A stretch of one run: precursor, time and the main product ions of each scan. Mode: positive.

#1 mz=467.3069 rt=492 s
ions = [(155.029, 19), (161.129, 25), (182.904, 16), (189.087, 18), (217.067, 16), (231.125, 17), (262.921, 20), (267.160, 21), (286.747, 17), (287.182, 23), (306.913, 18), (315.158, 19), (330.136, 20), (332.948, 18), (335.849, 17), (345.207, 21), (347.110, 18), (357.203, 34), (358.207, 16), (369.676, 17), (383.164, 18), (391.180, 22), (409.295, 22), (418.262, 21), (428.941, 17), (450.187, 16), (465.227, 20), (465.293, 100)]

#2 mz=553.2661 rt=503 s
ions = [(125.137, 35), (133.062, 31), (135.064, 37), (177.054, 36), (190.156, 34), (199.068, 32), (209.063, 33), (217.105, 31), (272.051, 36), (281.911, 38), (288.928, 38), (290.134, 33), (313.279, 62), (314.734, 36), (332.948, 34), (359.190, 36), (371.182, 46), (377.679, 32), (379.262, 31), (419.188, 51), (461.310, 33), (480.437, 31), (486.424, 36), (524.947, 49), (528.972, 31), (533.297, 33), (551.353, 100), (551.494, 42)]

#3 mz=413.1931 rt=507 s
ions = [(111.081, 42), (179.177, 39), (188.150, 39), (189.098, 42), (201.137, 38), (203.174, 39), (214.174, 42), (220.940, 48), (226.043, 40), (228.073, 54), (263.237, 75), (273.023, 52), (274.031, 45), (278.915, 42), (310.308, 43), (313.880, 47), (324.207, 39), (346.184, 43), (348.179, 61), (359.205, 54), (366.332, 46), (369.309, 42), (371.167, 39), (373.167, 39), (391.704, 46), (395.298, 47), (410.323, 42), (411.316, 100)]

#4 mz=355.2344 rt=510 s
ions = [(90.975, 27), (159.064, 25), (162.976, 24), (174.127, 29), (186.083, 29), (216.030, 31), (225.116, 25), (226.959, 35), (236.095, 27), (254.023, 25), (270.877, 32), (271.890, 27), (277.176, 55), (288.920, 57), (313.289, 100), (325.230, 36), (331.306, 27), (332.297, 27), (335.280, 25), (336.298, 28), (338.188, 28), (338.338, 36), (339.235, 34), (340.299, 29), (352.713, 25), (353.102, 25), (353.188, 27), (353.263, 27)]

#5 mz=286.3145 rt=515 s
ions = [(90.977, 41), (97.069, 36), (117.073, 39), (133.094, 40), (155.158, 46), (157.999, 50), (172.845, 40), (187.065, 39), (189.117, 51), (208.167, 32), (208.247, 43), (209.113, 39), (220.934, 63), (227.199, 36), (228.148, 32), (228.231, 35), (235.209, 38), (241.205, 33), (243.250, 44), (243.924, 34), (250.193, 43), (266.262, 46), (267.895, 45), (268.312, 33), (271.218, 32), (281.050, 33), (284.292, 100), (284.328, 71)]

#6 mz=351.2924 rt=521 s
ions = [(111.113, 5), (123.154, 7), (129.072, 12), (132.177, 6), (155.175, 6), (172.139, 5), (177.068, 6), (179.107, 6), (201.078, 6), (218.171, 6), (225.152, 6), (235.054, 6), (247.245, 6), (254.023, 5), (255.128, 7), (281.894, 6), (285.892, 9), (293.278, 6), (296.316, 7), (313.280, 6), (331.308, 12), (332.313, 6), (333.279, 10), (349.182, 48), (349.231, 11), (349.264, 6), (349.300, 6), (351.288, 100)]

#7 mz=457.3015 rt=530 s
ions = [(142.086, 24), (157.934, 27), (188.106, 41), (191.104, 27), (203.093, 26), (209.193, 27), (217.085, 29), (221.135, 25), (227.184, 29), (229.105, 23), (230.167, 23), (231.077, 24), (251.078, 40), (261.239, 24), (286.865, 24), (301.208, 42), (303.225, 26), (304.888, 28), (313.271, 27), (323.162, 23), (349.200, 100), (358.237, 33), (412.354, 28), (414.284, 37), (425.154, 25), (437.317, 28), (454.175, 30), (455.277, 42)]

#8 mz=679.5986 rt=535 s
ions = [(129.969, 7), (134.997, 8), (158.065, 7), (171.086, 10), (173.138, 9), (202.163, 7), (238.296, 8), (267.214, 10), (291.159, 8), (294.251, 9), (302.259, 8), (311.259, 9), (313.283, 7), (319.239, 9), (323.151, 7), (333.269, 7), (351.287, 100), (352.291, 30), (355.252, 8), (373.217, 9), (404.915, 8), (408.761, 7), (513.519, 9), (517.374, 10), (532.329, 8), (659.880, 9), (677.309, 13), (677.507, 8)]

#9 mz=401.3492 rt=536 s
ions = [(95.046, 5), (95.086, 7), (96.087, 5), (107.086, 8), (110.102, 6), (117.069, 6), (123.114, 15), (135.117, 9), (142.085, 6), (145.100, 19), (147.117, 5), (151.148, 8), (157.102, 8), (195.129, 5), (205.196, 11), (253.197, 7), (255.203, 6), (257.229, 9), (271.205, 8), (289.219, 6), (365.318, 17), (366.328, 7), (368.337, 5), (383.330, 100), (384.329, 30), (399.223, 6), (399.269, 11), (399.316, 6)]

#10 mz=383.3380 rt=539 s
ions = [(111.113, 17), (143.085, 16), (147.117, 19), (159.116, 68), (161.129, 17), (171.115, 31), (173.126, 17), (193.194, 28), (201.166, 21), (205.195, 27), (219.172, 23), (219.209, 21), (229.156, 18), (239.179, 41), (243.211, 19), (245.194, 17), (253.195, 34), (257.190, 28), (259.237, 19), (271.204, 54), (271.243, 17), (285.253, 18), (309.255, 17), (363.306, 18), (365.319, 54), (366.321, 34), (367.333, 100), (368.337, 24)]

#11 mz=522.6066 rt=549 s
ions = [(151.072, 66), (152.910, 83), (179.105, 92), (184.893, 97), (209.038, 61), (211.094, 71), (241.103, 81), (262.863, 61), (270.319, 41), (301.996, 70), (309.208, 75), (366.046, 76), (415.297, 63), (422.335, 47), (455.333, 78), (456.042, 81), (485.300, 100), (519.345, 51), (520.356, 75)]

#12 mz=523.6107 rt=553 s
ions = [(105.032, 72), (125.126, 66), (139.079, 100), (157.108, 96), (271.329, 94), (281.187, 66), (286.168, 77), (295.163, 68), (309.191, 75), (313.170, 85), (313.278, 79), (320.858, 58), (397.786, 75), (398.663, 72), (443.280, 81), (443.327, 77), (486.367, 68), (499.148, 66), (506.357, 47), (521.345, 75), (521.783, 85)]

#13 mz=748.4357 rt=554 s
ions = [(133.107, 5), (154.064, 9), (158.964, 8), (161.004, 7), (163.111, 5), (175.105, 5), (184.103, 6), (186.032, 7), (195.019, 5), (223.140, 6), (224.080, 5), (230.033, 5), (248.034, 100), (249.031, 11), (292.020, 17), (339.315, 5), (348.087, 85), (349.088, 30), (350.085, 12), (351.289, 6), (352.122, 6), (363.210, 5), (380.142, 6), (540.906, 5), (698.405, 5), (734.608, 5), (745.456, 9), (746.427, 5)]

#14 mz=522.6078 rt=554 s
ions = [(119.084, 87), (133.064, 91), (173.125, 100), (190.090, 75), (190.123, 76), (216.079, 80), (241.106, 75), (262.140, 80), (265.135, 93), (270.308, 73), (293.898, 64), (295.182, 98), (332.149, 73), (344.135, 78), (347.295, 95), (361.316, 85), (390.298, 80), (390.868, 80), (415.036, 80), (420.279, 73), (434.034, 78), (454.164, 67), (469.907, 78), (477.296, 67), (495.737, 73), (501.328, 78), (503.558, 82), (519.844, 91)]

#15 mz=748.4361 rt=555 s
ions = [(109.033, 5), (154.059, 6), (157.105, 6), (161.003, 5), (186.030, 5), (186.053, 6), (198.047, 9), (204.042, 8), (226.949, 7), (228.957, 5), (248.036, 51), (249.037, 21), (250.026, 9), (281.196, 5), (292.022, 8), (348.088, 100), (349.089, 15), (385.235, 16), (386.221, 6), (405.134, 5), (430.919, 5), (491.131, 5), (608.869, 5), (648.352, 6), (693.314, 5), (745.483, 5), (746.503, 5), (746.851, 7)]

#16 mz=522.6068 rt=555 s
ions = [(134.087, 48), (137.086, 50), (184.896, 57), (189.092, 43), (204.937, 51), (235.795, 62), (238.105, 40), (253.065, 48), (270.313, 50), (271.312, 53), (272.901, 51), (320.854, 100), (321.111, 57), (335.298, 51), (343.213, 42), (352.096, 40), (385.938, 40), (425.350, 40), (457.837, 41), (480.323, 49), (503.376, 52), (508.524, 40), (519.322, 58), (519.366, 62), (520.323, 50), (520.596, 58)]

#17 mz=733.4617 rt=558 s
ions = [(153.048, 26), (198.053, 29), (201.050, 28), (226.953, 46), (317.131, 43), (320.263, 26), (385.236, 54), (387.179, 34), (432.162, 30), (451.304, 33), (463.298, 100), (464.333, 33), (467.202, 29), (477.327, 26), (478.319, 45), (479.341, 37), (491.344, 28), (503.333, 37), (519.316, 45), (589.385, 68), (613.391, 46), (665.433, 25), (681.437, 28), (699.444, 43), (702.442, 33), (725.859, 29), (730.478, 28), (731.447, 75)]

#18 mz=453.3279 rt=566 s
ions = [(90.979, 47), (121.100, 31), (122.059, 33), (171.096, 35), (173.078, 32), (226.956, 32), (258.054, 45), (295.152, 32), (315.197, 35), (320.869, 31), (323.237, 32), (327.076, 59), (331.062, 39), (362.665, 39), (363.033, 44), (381.331, 35), (383.315, 41), (385.180, 38), (385.232, 32), (406.835, 36), (413.256, 47), (414.310, 41), (417.855, 38), (432.220, 35), (434.225, 34), (450.246, 47), (451.205, 39), (451.319, 100)]

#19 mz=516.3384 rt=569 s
ions = [(111.041, 37), (122.057, 40), (150.093, 39), (162.011, 100), (173.101, 42), (185.131, 42), (199.138, 44), (206.044, 81), (207.871, 37), (219.051, 83), (226.953, 43), (232.118, 44), (248.055, 39), (274.067, 98), (275.069, 96), (276.074, 37), (293.138, 37), (299.883, 54), (310.845, 37), (380.857, 40), (381.191, 42), (388.053, 39), (388.779, 43), (411.315, 37), (436.651, 44), (449.887, 42), (451.311, 37), (498.320, 61)]

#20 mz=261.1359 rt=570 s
ions = [(104.947, 100), (219.145, 87), (229.117, 79), (241.165, 71), (259.081, 61), (259.117, 58), (259.147, 58)]

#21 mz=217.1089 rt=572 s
ions = [(44.924, 40), (98.964, 51), (134.946, 56), (215.086, 61), (215.122, 100)]

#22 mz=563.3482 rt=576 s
ions = [(62.983, 23), (105.071, 22), (144.088, 21), (161.021, 21), (166.091, 29), (184.896, 33), (185.099, 22), (204.954, 21), (206.144, 27), (213.022, 30), (226.952, 38), (228.061, 32), (250.945, 21), (263.117, 36), (272.984, 22), (283.159, 21), (288.922, 25), (294.939, 41), (362.926, 100), (379.111, 22), (430.913, 65), (431.290, 26), (441.267, 21), (450.677, 23), (520.192, 27), (521.278, 25), (561.127, 21), (561.384, 28)]

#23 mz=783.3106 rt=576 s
ions = [(158.956, 9), (184.074, 11), (214.046, 16), (226.948, 9), (246.022, 11), (249.148, 9), (280.008, 34), (288.938, 11), (321.026, 14), (322.014, 10), (331.204, 11), (373.048, 9), (385.239, 10), (402.758, 10), (404.210, 10), (446.811, 9), (471.066, 100), (472.065, 39), (473.072, 11), (514.926, 9), (515.900, 9), (527.131, 9), (683.240, 25), (684.251, 11), (685.293, 11), (727.200, 14), (780.726, 9), (781.518, 12)]

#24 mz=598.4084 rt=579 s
ions = [(138.100, 31), (139.112, 59), (145.078, 29), (151.070, 29), (185.140, 28), (199.099, 38), (212.993, 37), (215.104, 28), (226.945, 44), (229.120, 38), (243.178, 38), (276.160, 33), (292.229, 30), (313.320, 31), (325.061, 29), (381.137, 31), (449.069, 38), (465.264, 35), (483.680, 29), (529.378, 34), (538.224, 32), (558.748, 33), (595.238, 31), (595.382, 100), (595.908, 53), (596.381, 63), (596.399, 37), (596.580, 31)]

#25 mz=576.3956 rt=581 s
ions = [(144.071, 62), (189.128, 53), (214.159, 73), (215.118, 48), (232.133, 49), (243.156, 55), (288.920, 85), (302.088, 49), (378.228, 45), (409.452, 46), (424.333, 46), (443.955, 55), (494.255, 54), (497.233, 45), (506.892, 49), (508.775, 48), (540.357, 71), (541.847, 47), (553.683, 46), (559.383, 45), (559.433, 51), (565.402, 52), (565.897, 54), (566.381, 64), (566.414, 72), (573.843, 49), (573.904, 100), (574.388, 75)]

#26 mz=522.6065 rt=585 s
ions = [(177.107, 88), (184.888, 68), (202.902, 61), (226.950, 67), (270.291, 82), (270.316, 67), (276.143, 93), (293.214, 81), (320.873, 63), (338.206, 61), (359.874, 75), (377.211, 67), (378.221, 67), (385.841, 91), (388.849, 47), (406.097, 70), (411.259, 70), (447.325, 65), (451.299, 100), (456.168, 75), (457.314, 61), (499.103, 75), (520.300, 75)]

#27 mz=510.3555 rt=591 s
ions = [(125.139, 17), (144.077, 16), (185.129, 13), (214.147, 14), (226.952, 21), (232.123, 16), (259.162, 14), (271.080, 13), (276.156, 15), (333.181, 14), (367.201, 14), (374.890, 19), (395.079, 13), (438.921, 13), (441.334, 15), (442.866, 23), (454.344, 14), (469.330, 14), (491.445, 13), (499.350, 18), (499.864, 22), (500.363, 15), (500.852, 15), (507.325, 53), (507.453, 14), (507.806, 24), (508.321, 17), (508.545, 100)]

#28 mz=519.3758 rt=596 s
ions = [(131.088, 49), (133.101, 56), (161.041, 45), (209.120, 53), (216.926, 58), (221.917, 50), (251.127, 100), (275.057, 72), (285.246, 49), (293.208, 47), (341.162, 60), (349.275, 46), (353.177, 51), (378.228, 47), (380.845, 58), (384.454, 54), (402.379, 49), (403.202, 45), (412.988, 58), (485.283, 45), (485.788, 60), (488.330, 40), (504.095, 46), (517.365, 69)]

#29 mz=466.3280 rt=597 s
ions = [(153.092, 31), (158.963, 67), (203.067, 33), (221.150, 37), (226.954, 32), (227.106, 34), (229.102, 44), (252.879, 30), (259.925, 35), (276.153, 46), (329.688, 40), (343.183, 32), (354.071, 30), (356.893, 29), (373.702, 31), (390.275, 30), (393.869, 31), (396.710, 37), (400.896, 40), (446.349, 29), (447.378, 30), (449.364, 30), (455.320, 30), (463.288, 48), (463.769, 100), (463.845, 30), (464.297, 58), (464.798, 29)]

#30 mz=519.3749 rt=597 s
ions = [(182.969, 56), (207.091, 59), (270.312, 35), (314.897, 56), (317.904, 44), (327.289, 65), (382.826, 36), (473.821, 51), (475.178, 63), (479.160, 63), (485.296, 67), (485.796, 47), (488.837, 57), (517.374, 100), (517.463, 49), (517.821, 63)]

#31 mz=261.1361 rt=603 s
ions = [(126.145, 32), (175.145, 41), (188.977, 32), (195.011, 32), (200.021, 32), (219.000, 32), (243.283, 48), (258.092, 36), (258.277, 35), (259.078, 28), (259.112, 100), (259.174, 34), (259.219, 39), (259.283, 95)]

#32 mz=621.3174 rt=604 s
ions = [(191.085, 16), (198.981, 14), (216.920, 13), (229.141, 20), (230.100, 15), (309.954, 15), (362.938, 12), (418.462, 12), (437.287, 13), (461.237, 19), (462.232, 25), (491.237, 13), (505.060, 18), (532.800, 16), (533.256, 19), (534.271, 13), (535.265, 15), (557.873, 12), (559.854, 16), (561.288, 100), (562.286, 66), (576.237, 13), (593.277, 13), (594.286, 20), (613.563, 14), (619.326, 15), (619.376, 18), (619.436, 24)]

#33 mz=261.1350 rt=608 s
ions = [(181.979, 91), (244.011, 74), (248.125, 85), (259.277, 100)]

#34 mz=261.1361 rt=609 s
ions = [(147.118, 70), (180.936, 65), (222.160, 63), (243.085, 70), (258.131, 63), (259.021, 56), (259.086, 63), (259.114, 62), (259.178, 100), (259.275, 54)]

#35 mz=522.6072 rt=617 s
ions = [(184.887, 74), (244.182, 63), (252.877, 100), (253.877, 53), (269.866, 51), (270.317, 43), (276.087, 45), (286.993, 45), (320.863, 91), (321.864, 40), (330.853, 44), (338.850, 55), (341.287, 49), (343.158, 41), (344.930, 52), (385.915, 54), (406.723, 62), (406.819, 46), (451.920, 46), (456.834, 31), (481.282, 44), (488.331, 53), (507.224, 53), (519.834, 53), (519.966, 46)]

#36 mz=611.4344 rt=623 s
ions = [(109.064, 41), (186.048, 34), (216.923, 34), (226.951, 45), (227.956, 38), (242.927, 36), (249.114, 35), (265.954, 54), (294.920, 38), (316.064, 35), (336.925, 45), (385.009, 48), (404.920, 37), (473.799, 43), (476.868, 33), (480.085, 35), (502.515, 35), (538.587, 35), (547.161, 34), (582.409, 34), (592.365, 34), (595.420, 80), (600.930, 38), (608.378, 40), (608.748, 36), (609.393, 100), (609.446, 43), (609.602, 66)]

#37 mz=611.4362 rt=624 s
ions = [(158.964, 47), (173.151, 41), (200.953, 43), (226.954, 100), (227.953, 41), (251.239, 44), (270.979, 74), (272.195, 50), (274.107, 47), (276.974, 47), (277.186, 55), (343.117, 40), (388.852, 43), (389.258, 46), (405.925, 54), (406.826, 41), (416.230, 44), (444.899, 43), (472.902, 70), (514.292, 93), (520.783, 44), (582.404, 42), (593.290, 40), (600.933, 47), (608.757, 41), (608.932, 45), (609.383, 72), (609.467, 67)]

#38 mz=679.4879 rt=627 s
ions = [(226.952, 26), (263.124, 21), (275.057, 19), (277.141, 25), (306.886, 18), (331.179, 18), (335.254, 20), (404.916, 21), (407.270, 23), (413.288, 22), (430.919, 22), (442.862, 24), (517.389, 24), (519.365, 100), (520.370, 38), (522.373, 27), (533.379, 27), (534.389, 24), (545.409, 18), (613.334, 22), (643.455, 20), (644.445, 24), (646.483, 19), (675.514, 23), (676.783, 22), (677.394, 38), (677.454, 35), (677.491, 61)]

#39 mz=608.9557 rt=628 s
ions = [(135.000, 48), (200.957, 52), (226.955, 94), (243.129, 40), (252.876, 52), (272.705, 56), (283.267, 45), (324.789, 44), (328.335, 45), (363.880, 48), (401.933, 47), (406.888, 52), (423.842, 47), (428.332, 50), (447.287, 41), (472.901, 100), (483.755, 60), (504.333, 48), (508.552, 50), (538.795, 44), (540.888, 53), (542.743, 41), (576.903, 49), (598.445, 47), (605.424, 80), (605.849, 49), (606.448, 42), (607.427, 57)]

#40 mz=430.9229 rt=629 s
ions = [(90.973, 3), (144.076, 4), (145.098, 3), (151.131, 4), (158.962, 25), (177.107, 3), (207.217, 3), (210.118, 4), (226.952, 100), (227.954, 7), (228.954, 5), (250.879, 5), (294.936, 4), (295.129, 4), (296.858, 4), (320.869, 9), (362.928, 7), (387.351, 3), (394.363, 3), (427.228, 5), (428.230, 8), (428.281, 5), (428.308, 6), (428.744, 4), (429.150, 4), (429.277, 7), (429.317, 17), (429.373, 5)]

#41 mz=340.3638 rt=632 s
ions = [(147.090, 59), (184.172, 100), (263.131, 63), (338.338, 95)]

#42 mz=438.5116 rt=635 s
ions = [(132.991, 42), (173.073, 29), (175.013, 37), (261.126, 35), (273.155, 32), (315.163, 35), (346.778, 29), (358.350, 30), (362.199, 34), (367.125, 25), (371.157, 100), (375.269, 25), (407.261, 25), (420.252, 43), (435.255, 26), (436.256, 35)]

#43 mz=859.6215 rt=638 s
ions = [(104.987, 6), (165.048, 6), (226.951, 11), (227.956, 7), (235.139, 6), (280.893, 6), (315.140, 6), (320.868, 17), (344.852, 6), (375.655, 7), (388.840, 11), (438.503, 17), (439.514, 12), (441.297, 100), (442.296, 29), (455.324, 7), (456.851, 7), (459.295, 7), (460.892, 7), (482.319, 10), (536.796, 6), (548.903, 6), (552.822, 6), (587.829, 6), (616.772, 7), (726.814, 6), (796.785, 7), (857.529, 6)]

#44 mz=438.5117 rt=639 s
ions = [(133.092, 32), (165.010, 20), (165.056, 27), (184.104, 21), (214.768, 30), (242.284, 44), (243.284, 44), (253.888, 23), (258.013, 28), (315.157, 38), (322.857, 22), (331.183, 23), (337.105, 22), (348.112, 21), (352.799, 23), (369.176, 21), (371.163, 100), (373.317, 23), (377.057, 23), (400.135, 30), (402.468, 19), (418.255, 27), (428.423, 21), (435.346, 25), (436.394, 21), (436.480, 16)]

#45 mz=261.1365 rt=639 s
ions = [(124.896, 87), (137.103, 100), (180.947, 78), (259.284, 96)]

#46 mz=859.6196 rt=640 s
ions = [(158.961, 9), (200.957, 6), (201.050, 6), (221.977, 6), (226.954, 10), (228.955, 6), (242.924, 5), (252.870, 5), (298.128, 5), (301.170, 6), (315.160, 6), (362.920, 7), (388.844, 7), (399.236, 5), (437.159, 5), (438.503, 39), (439.309, 5), (439.508, 7), (441.238, 7), (441.298, 100), (442.298, 30), (442.345, 10), (443.303, 5), (459.901, 6), (470.828, 6), (524.824, 5), (554.846, 6), (684.607, 5)]

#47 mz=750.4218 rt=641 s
ions = [(158.965, 4), (226.947, 5), (709.379, 100), (710.384, 44), (710.620, 4), (711.379, 50), (712.384, 16), (713.380, 4)]

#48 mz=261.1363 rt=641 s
ions = [(222.148, 43), (258.173, 48), (259.111, 100), (259.171, 55), (259.287, 48)]

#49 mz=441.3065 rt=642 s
ions = [(226.955, 12), (239.036, 3), (316.156, 5), (371.165, 4), (372.164, 6), (438.233, 6), (438.289, 4), (438.502, 100), (438.791, 3), (439.507, 75)]

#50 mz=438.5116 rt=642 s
ions = [(127.036, 63), (148.003, 65), (172.957, 90), (174.103, 65), (184.898, 62), (185.887, 72), (198.994, 73), (214.252, 60), (219.186, 68), (242.277, 83), (301.145, 75), (338.143, 70), (367.906, 83), (371.074, 60), (371.159, 62), (372.161, 67), (405.406, 58), (407.665, 68), (408.252, 100), (421.202, 73), (428.512, 72), (434.009, 60)]

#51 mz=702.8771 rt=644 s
ions = [(153.047, 10), (158.963, 31), (181.043, 9), (226.949, 100), (226.975, 14), (255.197, 8), (263.117, 8), (265.966, 8), (294.936, 12), (332.810, 9), (362.920, 28), (363.928, 8), (410.229, 8), (430.913, 50), (451.293, 8), (462.332, 8), (498.898, 16), (499.903, 8), (507.357, 8), (531.349, 9), (546.385, 9), (557.341, 7), (564.402, 8), (566.885, 12), (590.838, 7), (620.463, 8), (700.388, 7), (700.446, 9)]

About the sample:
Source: Cyanobacteria
Instrument: maXis
Preparation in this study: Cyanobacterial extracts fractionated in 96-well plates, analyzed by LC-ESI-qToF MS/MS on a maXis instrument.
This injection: method: LC-ESI-qToF MS/MS, maXis
Title: Cyanobacteria
Repository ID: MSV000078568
